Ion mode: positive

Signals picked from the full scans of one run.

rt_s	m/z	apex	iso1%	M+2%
113	101.025	1.5e2	-	-
113	308.091	1.3e2	-	-
113	269.163	6.7e1	-	-
114	346.061	1.2e2	-	-
114	289.979	7.8e1	-	-
115	170.047	6.8e1	-	-
117	132.102	3.3e2	11	-
117	348.075	2.6e2	16	-
118	241.160	7.4e1	-	-
119	136.062	4.2e2	-	-
123	132.099	5.4e2	-	-
123	152.060	1.3e2	-	-
123	284.104	9.5e1	-	-
127	346.117	1.7e2	-	-
129	229.159	1.2e2	-	-
133	141.962	7.3e1	-	-
148	247.132	8.8e1	-	-
153	166.082	7.3e2	-	-
153	120.078	5.6e2	15	-
153	167.092	1.3e2	-	-
154	434.166	7.9e1	-	-
157	368.103	8.5e1	-	-
159	370.004	6.3e1	-	-
160	281.155	1.3e2	-	-
162	220.117	5.7e2	-	-
162	221.125	9.1e1	-	-
162	422.166	6.9e1	-	-
163	404.154	1.5e2	-	-
163	308.095	1.3e2	-	-
163	219.137	2.0e2	-	-
171	219.054	1.6e2	-	-
171	203.142	1.2e2	-	-
175	474.176	7.3e2	23	-
175	475.177	1.8e2	-	-
181	141.961	6.6e1	-	-
183	501.128	2.5e2	-	-
185	231.173	7.6e1	-	-
186	235.149	1.5e2	-	-
187	229.158	7.1e1	-	-
188	448.196	8.7e2	23	-
191	189.078	7.6e1	-	-
191	188.070	5.5e2	-	-
191	205.101	2.7e2	-	-
193	307.174	2.0e2	-	-
194	787.189	7.4e1	-	-
195	561.247	4.1e2	36	-
198	359.237	9.1e1	-	-
200	757.224	1.8e2	-	-
202	730.168	1.0e2	38	-
208	787.234	1.8e2	33	-
208	693.086	6.9e1	31	-
210	611.164	1.6e2	-	-
213	457.121	8.5e1	-	-
213	334.045	6.3e1	-	-
214	438.196	2.1e2	-	-
214	279.145	7.8e1	-	-
214	436.184	6.6e1	-	-
216	582.156	2.1e3	30	-
216	1161.300	2.6e2	53	-
216	580.147	1.3e2	-	-
216	563.141	1.1e2	-	-
216	579.137	9.6e1	-	-
216	607.610	7.2e1	102	-
217	613.144	1.1e2	-	-
218	436.179	7.0e1	-	-
219	177.056	9.1e1	-	-
219	467.125	1.2e2	27	-
220	449.113	1.1e2	28	-
223	437.205	9.2e1	-	-
226	595.168	3.4e2	32	-
227	265.161	7.7e1	-	-
228	613.146	1.1e2	-	-
228	563.140	9.6e1	-	-
228	579.139	8.9e1	-	-
230	727.217	9.6e1	-	-
231	581.147	4.8e3	42	12
231	408.184	2.7e2	-	-
231	406.170	1.5e2	-	-
231	1161.303	2.4e2	57	17
231	245.191	1.7e2	-	-
231	563.145	1.3e2	34	-
231	579.145	7.5e1	-	-
231	634.069	6.9e1	-	-
232	422.163	1.2e2	-	-
232	547.151	1.2e2	45	-
232	1146.307	9.4e1	-	-
233	566.160	2.5e3	30	-
233	1129.306	1.1e2	-	-
234	723.095	1.3e2	-	-
235	612.169	4.5e3	34	9
235	449.112	3.5e2	23	-
235	1221.320	3.0e2	60	25
235	610.160	2.4e2	-	-
235	665.085	1.5e2	-	-
235	1831.466	1.2e2	-	-
235	1274.234	1.1e2	-	-
235	614.454	8.0e1	-	-
235	667.100	6.3e1	-	-
236	643.156	1.4e2	40	-
236	664.076	1.4e2	-	-
236	515.145	1.3e2	29	-
238	757.221	1.6e2	-	-
238	325.144	8.5e1	-	-
239	422.166	1.1e2	-	-
239	595.172	5.6e2	30	8
240	595.167	5.5e2	-	-
240	337.060	2.5e2	14	-
241	610.272	1.1e2	-	-
242	652.810	1.5e2	41	-
243	245.190	1.6e2	-	-
243	452.235	6.5e1	-	-
244	547.145	1.2e2	-	-
244	433.117	7.3e1	-	-
244	565.151	4.4e3	45	12
245	677.142	1.8e2	-	-
245	340.073	1.1e3	-	-
245	730.050	2.2e2	72	-
245	1068.115	1.6e2	77	-
245	434.021	1.1e2	26	-
245	437.994	1.1e2	-	-
245	1406.177	9.6e1	123	-
246	610.266	1.3e2	-	-
247	450.114	1.0e3	27	6
247	451.114	2.8e2	-	-
247	449.099	2.9e3	-	-
247	448.105	1.3e2	-	-
247	431.101	9.3e1	-	-
249	1129.308	1.5e2	63	-
249	618.073	6.8e1	64	-
250	566.160	3.0e3	28	6
250	547.148	2.7e2	32	-
250	1182.224	6.5e1	-	-
250	592.121	7.1e1	-	-
252	757.220	7.0e1	-	-
254	611.163	7.9e1	-	-
256	649.087	1.7e2	-	-
256	594.647	6.9e1	-	-
257	596.170	6.0e3	40	10
257	433.116	6.3e2	29	-
257	597.906	2.5e2	-	-
257	596.726	2.4e2	-	-
257	596.914	2.4e2	104	-
257	1242.245	1.8e2	85	56
257	1783.491	1.4e2	89	52
257	1189.326	1.0e2	-	-
257	595.745	2.2e2	-	-
258	648.080	1.8e2	-	-
258	636.245	6.3e1	-	-
260	480.225	1.0e3	26	-
263	757.200	4.7e3	36	12
263	565.157	4.1e2	-	-
263	179.074	1.7e2	13	-
263	105.035	8.0e1	-	-
263	536.233	7.9e1	-	-
263	566.167	1.3e2	-	-
264	771.214	7.1e1	-	-
265	626.181	5.9e3	35	10
265	787.212	4.7e3	37	13
265	482.241	6.5e2	32	-
265	463.128	3.0e2	-	-
265	1874.533	6.3e1	63	-
265	625.772	1.3e2	-	-
265	1249.352	9.0e1	56	-
266	678.092	1.5e2	-	-
266	679.101	1.3e2	35	-
266	1302.262	9.9e1	-	-
266	579.181	9.0e1	-	-
267	481.230	2.4e2	-	-
267	804.433	6.5e1	80	-
268	468.242	9.7e1	-	-
269	736.751	6.3e1	114	-
270	482.241	5.3e2	24	-
271	801.228	1.3e2	55	-
271	653.138	9.7e1	-	-
271	683.149	7.7e2	35	-
271	596.178	1.4e2	-	-
271	715.144	8.9e1	-	-
271	158.964	6.4e1	-	-
272	579.167	9.2e1	-	-
272	279.176	8.0e1	-	-
273	433.114	9.9e2	-	-
273	434.123	2.7e2	-	-
275	609.188	7.1e1	-	-
277	347.173	1.1e2	-	-
278	163.138	7.8e1	-	-
278	339.073	4.6e2	20	-
279	503.194	1.1e3	26	7
279	311.132	2.7e2	22	-
279	341.142	2.3e2	-	-
279	323.132	1.8e2	-	-
280	593.155	1.5e2	38	-
280	520.201	9.5e1	51	-
280	358.148	7.4e1	32	-
280	757.203	3.3e2	39	-
280	787.210	2.2e2	32	-
280	609.187	9.2e1	37	24
281	147.045	2.9e2	-	-
282	331.162	1.7e2	27	-
283	463.124	1.2e3	28	8
284	449.113	3.3e2	-	-
285	339.078	2.2e2	-	-
285	655.192	1.0e2	-	-
285	831.240	8.9e1	-	-
286	625.191	6.4e1	-	-
286	321.064	2.6e2	20	-
286	577.162	8.8e1	-	-
289	207.068	8.0e1	-	-
290	147.046	1.4e2	-	-
291	802.232	4.9e3	33	9
291	855.146	7.5e1	-	-
291	1602.457	7.0e1	-	-
291	741.207	4.7e3	38	13
292	493.135	1.0e3	24	-
292	331.082	8.8e2	-	-
292	494.139	2.8e2	-	-
292	1541.426	1.3e2	72	36
293	772.216	6.6e3	30	8
293	824.144	7.4e1	-	-
293	825.135	1.1e2	42	43
293	824.131	9.9e1	-	-
293	770.224	6.4e1	-	-
294	385.133	1.5e2	22	-
295	655.191	6.0e2	34	-
295	347.081	1.6e2	-	-
295	463.128	6.5e1	-	-
296	577.155	7.3e1	-	-
296	207.070	8.5e1	-	-
297	515.158	3.1e2	-	-
298	567.174	1.1e2	-	-
298	355.122	7.7e1	-	-
298	182.192	7.1e1	-	-
299	671.192	2.7e2	34	-
300	594.274	1.4e2	-	-
302	639.193	1.8e3	33	9
303	589.200	1.5e2	-	-
303	655.192	7.9e1	-	-
303	141.962	7.9e1	-	-
304	609.188	1.3e2	-	-
305	509.138	1.2e2	-	-
305	509.129	1.1e2	34	-
305	347.079	1.1e2	20	-
306	577.159	7.0e2	28	8
307	625.180	3.5e2	30	-
307	317.034	2.1e2	-	-
307	741.205	7.6e2	42	14
307	595.179	6.7e1	-	-
308	787.213	1.3e2	40	-
309	801.224	3.0e2	40	22
309	771.216	8.9e2	36	12
313	209.158	8.6e1	-	-
314	209.155	1.1e2	-	-
314	353.090	5.0e2	-	-
316	859.200	2.8e2	44	-
317	493.125	4.2e3	42	-
318	985.266	1.5e3	55	20
318	495.145	5.5e2	-	-
318	1038.177	1.1e2	85	-
318	331.087	9.3e1	-	-
318	492.129	9.7e1	-	-
318	1039.178	8.5e1	-	-
318	522.253	7.3e1	-	-
319	588.086	7.6e1	-	-
319	214.182	3.8e2	-	-
320	463.128	3.5e2	27	-
321	191.146	1.4e2	19	-
321	416.271	6.4e1	25	-
322	195.141	7.5e1	-	-
324	520.232	6.2e1	-	-
328	659.206	1.1e2	41	-
328	158.965	7.2e1	-	-
330	831.235	7.1e2	42	16
330	744.217	8.3e1	-	-
331	331.088	8.4e1	-	-
331	493.137	7.0e2	28	7
331	745.210	1.0e2	38	-
331	141.962	9.5e1	-	-
332	689.211	1.2e3	39	10
332	719.221	7.9e2	35	12
332	515.159	2.3e2	32	-
332	754.259	1.1e2	-	-
334	801.232	1.3e2	-	-
338	659.203	1.9e2	34	-
339	719.222	2.1e2	-	-
340	599.307	9.5e1	-	-
340	801.226	5.6e2	39	16
342	567.175	1.1e2	31	-
343	689.211	1.3e3	34	11
344	579.138	6.5e2	30	9
345	771.214	1.1e2	46	-
347	213.153	9.5e1	-	-
347	411.042	4.2e2	23	12
347	331.089	9.1e1	-	-
351	557.170	3.0e2	32	-
354	775.215	1.8e2	41	-
356	158.962	6.6e1	-	-
356	1704.864	6.3e1	-	-
360	211.135	8.9e1	-	-
364	699.199	2.6e2	42	14
364	775.213	2.0e2	49	-
367	689.215	1.3e2	41	-
372	557.174	8.4e1	-	-
374	113.967	6.9e1	-	-
378	113.965	6.6e1	-	-
380	430.132	1.0e2	-	-
386	761.232	1.4e3	38	12
386	557.168	6.5e2	31	9
386	801.224	1.3e2	-	-
386	873.178	1.1e2	44	24
386	796.270	3.4e2	42	-
390	419.103	6.9e1	35	-
403	113.967	7.3e1	-	-
421	158.965	8.3e1	-	-
422	332.095	9.3e1	-	-
423	599.308	7.0e1	-	-
424	527.162	1.8e2	35	-
426	711.386	7.8e1	-	-
427	331.085	5.1e2	22	-
428	383.161	7.4e1	-	-
430	527.159	2.6e2	35	-
432	351.217	1.8e2	-	-
432	383.155	8.0e1	-	-
433	275.203	5.1e2	-	-
433	710.375	2.5e2	66	-
433	149.133	6.5e1	-	-
433	293.215	3.3e2	22	-
433	364.136	1.7e2	-	-
433	195.141	1.6e2	-	-
438	158.965	8.9e1	-	-
441	527.161	1.9e2	32	-
450	158.963	7.5e1	-	-
451	366.159	6.5e1	-	-
452	366.155	7.0e1	-	-
455	165.130	8.3e1	-	-
455	612.305	6.5e1	-	-
456	612.295	7.5e1	-	-
456	496.214	7.0e1	-	-
458	279.098	9.6e1	-	-
459	238.067	1.1e2	-	-
459	353.236	1.4e2	-	-
460	599.325	1.8e2	37	44
460	385.171	8.8e1	-	-
460	295.231	3.0e2	22	4
460	598.322	2.6e2	-	-
460	714.406	2.6e2	66	26
460	195.141	2.0e2	14	-
460	277.220	1.7e2	-	-
460	717.408	1.1e2	37	53
460	149.136	7.4e1	-	-
460	387.175	6.8e1	-	-
460	600.328	6.6e1	-	-
465	238.070	1.3e2	-	-
465	279.095	1.2e2	-	-
466	482.238	5.5e2	49	12
466	179.142	5.2e2	-	-
466	161.132	4.0e2	-	-
466	197.156	1.7e2	17	-
466	269.089	1.4e2	-	-
466	271.091	1.4e2	-	-
466	485.249	1.3e2	36	49
466	180.149	9.9e1	-	-
466	162.140	7.8e1	-	-
471	567.320	7.0e1	-	-
477	158.965	8.4e1	-	-
483	549.310	1.9e2	36	-
483	567.318	8.3e1	-	-
484	567.326	1.1e2	-	-
484	638.244	7.7e1	-	-
491	113.966	6.9e1	-	-
494	158.965	9.7e1	-	-
516	158.965	8.8e1	13	-
517	141.962	1.3e2	8	-
519	113.967	7.6e1	-	-
535	158.965	9.5e1	-	-
538	432.239	1.3e2	-	-
539	387.184	5.3e2	-	-
542	474.254	6.5e1	-	-
543	432.245	1.4e2	-	-
543	418.229	1.3e2	-	-
552	474.258	6.3e1	-	-
552	432.242	1.5e2	32	-
554	466.232	8.2e1	-	-
555	474.250	8.7e1	-	-
555	387.182	6.6e2	28	6
555	466.225	8.0e1	-	-
555	409.170	7.1e1	36	-
556	105.071	1.0e2	-	-
556	404.210	9.4e1	-	-
556	418.226	1.3e2	-	-
556	121.066	6.3e1	-	-
560	113.966	7.8e1	-	-
561	158.965	8.6e1	-	-
590	158.966	7.8e1	-	-
594	113.967	7.0e1	-	-
609	158.965	7.2e1	-	-
610	497.314	1.0e2	-	-
610	659.366	9.2e1	47	-
610	367.150	8.5e1	38	-
617	477.277	6.3e1	-	-
619	497.319	1.0e2	-	-
620	476.282	2.0e2	-	-
